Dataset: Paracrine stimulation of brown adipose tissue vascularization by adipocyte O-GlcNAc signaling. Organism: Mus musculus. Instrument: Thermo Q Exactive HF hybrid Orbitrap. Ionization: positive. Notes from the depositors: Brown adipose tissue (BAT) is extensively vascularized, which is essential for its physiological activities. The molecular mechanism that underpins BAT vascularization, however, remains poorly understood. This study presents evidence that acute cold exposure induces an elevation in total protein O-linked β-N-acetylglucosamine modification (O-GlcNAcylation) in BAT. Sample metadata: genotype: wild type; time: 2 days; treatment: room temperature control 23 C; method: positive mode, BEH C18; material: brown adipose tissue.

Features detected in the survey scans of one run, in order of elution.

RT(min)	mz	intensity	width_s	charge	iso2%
9.45	172.0946	1.4e6	7	-	-
9.45	119.0191	1.0e6	15	1	13
9.45	134.9966	7.5e5	15	-	-
9.45	99.9353	5.2e5	14	-	-
9.45	113.9639	5.1e5	8	-	-
9.45	115.0367	4.2e5	7	-	-
9.45	411.2530	4.1e5	4	-	-
9.45	102.9704	3.5e5	7	-	-
9.46	134.1177	3.3e6	8	-	-
9.46	324.2895	2.1e6	2	1	-
9.46	346.2715	1.3e6	2	-	-
9.46	264.2297	1.2e6	2	-	-
9.46	269.2475	1.1e6	3	-	-
9.46	145.9546	8.7e5	15	-	-
9.46	194.1154	4.4e5	7	-	-
9.46	531.2740	4.4e5	2	-	-
9.46	163.9877	4.3e5	15	-	-
9.47	307.1353	3.9e6	3	1	45
9.47	291.1629	3.2e6	2	-	-
9.47	292.6546	2.7e6	2	2	-
9.47	351.2504	2.2e6	2	-	-
9.47	568.3377	2.1e6	3	-	-
9.47	329.2684	1.4e6	2	-	-
9.47	300.6407	1.3e6	2	1	-
9.47	306.1383	1.2e6	2	-	-
9.47	301.1409	1.2e6	8	2	-
9.47	275.1980	8.1e5	2	-	-
9.47	307.2114	7.8e5	3	-	-
9.47	347.1253	7.4e5	8	1	-
9.47	311.1313	7.2e5	2	-	-
9.47	346.2949	6.8e5	2	-	-
9.47	300.1423	5.8e5	2	-	-
9.47	284.6658	5.6e5	3	-	-
9.47	323.1891	5.2e5	2	-	-
9.47	88.0758	4.8e5	2	-	-
9.47	275.1857	4.4e5	2	-	-
9.47	210.1102	4.2e5	4	-	-
9.47	337.1683	3.9e5	2	-	-
9.47	296.2194	3.6e5	4	-	-
9.47	433.2349	3.3e5	4	-	-
9.47	553.2570	3.2e5	2	-	-
9.47	289.2737	2.9e5	4	-	-
9.48	581.5020	2.1e6	2	1	-
9.48	253.2162	1.2e6	3	-	-
9.48	309.1735	1.1e6	2	-	-
9.48	302.2338	8.0e5	6	-	-
9.48	235.2057	5.7e5	2	-	-
9.48	432.2818	3.7e5	3	-	-
9.49	544.3383	3.3e6	2	1	-
9.49	280.6545	1.6e6	2	2	-
9.49	393.7514	1.5e6	2	-	-
9.49	168.6142	1.1e6	3	-	-
9.49	288.6408	1.0e6	3	-	-
9.49	570.3555	6.8e5	2	-	-
9.49	272.6662	3.9e5	2	-	-
9.49	168.1385	3.0e5	6	-	-
9.50	504.3091	2.9e6	3	1	-
9.50	415.2611	2.2e6	4	2	-
9.50	268.6637	7.5e5	3	-	-
9.50	528.3216	5.8e5	2	-	-
9.50	536.3084	5.8e5	2	-	-
9.50	424.2825	4.2e5	2	-	-
9.50	275.6332	4.3e6	3	2	-
9.50	407.2751	3.9e6	3	2	-
9.50	523.3004	3.7e6	3	2	-
9.50	296.1463	3.3e6	3	2	-
9.50	124.0833	2.0e6	3	-	-
9.50	275.1347	1.6e6	3	-	-
9.50	284.6764	1.5e6	3	2	-
9.50	522.8023	1.5e6	3	-	-
9.50	124.0847	1.4e6	3	-	-
9.50	277.6690	1.3e6	2	2	-
9.50	284.1397	9.8e5	3	-	-
9.50	276.6332	9.7e5	3	-	-
9.50	184.0735	8.4e5	3	-	-
9.50	762.9794	8.1e5	2	-	-
9.50	534.2968	7.0e5	2	-	-
9.50	770.9660	6.2e5	2	2	-
9.50	306.1520	5.7e5	2	-	-
9.50	124.3341	5.3e5	3	-	-
9.50	280.2804	5.0e5	6	-	-
9.50	525.2980	4.5e5	3	-	-
9.50	302.9407	4.4e5	7	-	-
9.50	285.6383	4.1e5	3	-	-
9.50	125.0000	4.0e5	2	-	-
9.50	502.3480	3.7e5	2	-	-
9.50	417.2595	3.4e5	3	-	-
9.50	281.5623	3.3e5	4	-	-
9.50	274.6355	3.2e5	2	-	-
9.50	575.4132	2.9e5	4	-	-
9.51	70.0646	4.1e6	4	-	-
9.51	462.2982	2.6e6	3	1	-
9.51	528.3093	1.7e6	3	-	-
9.51	507.3253	1.6e6	3	2	-
9.51	399.2863	1.0e6	3	2	-
9.51	416.2614	9.0e5	3	2	-
9.51	414.7631	8.2e5	3	-	-
9.51	284.6380	6.9e5	2	-	-
9.51	305.6731	6.0e5	3	-	-
9.51	478.3297	4.5e5	3	-	-
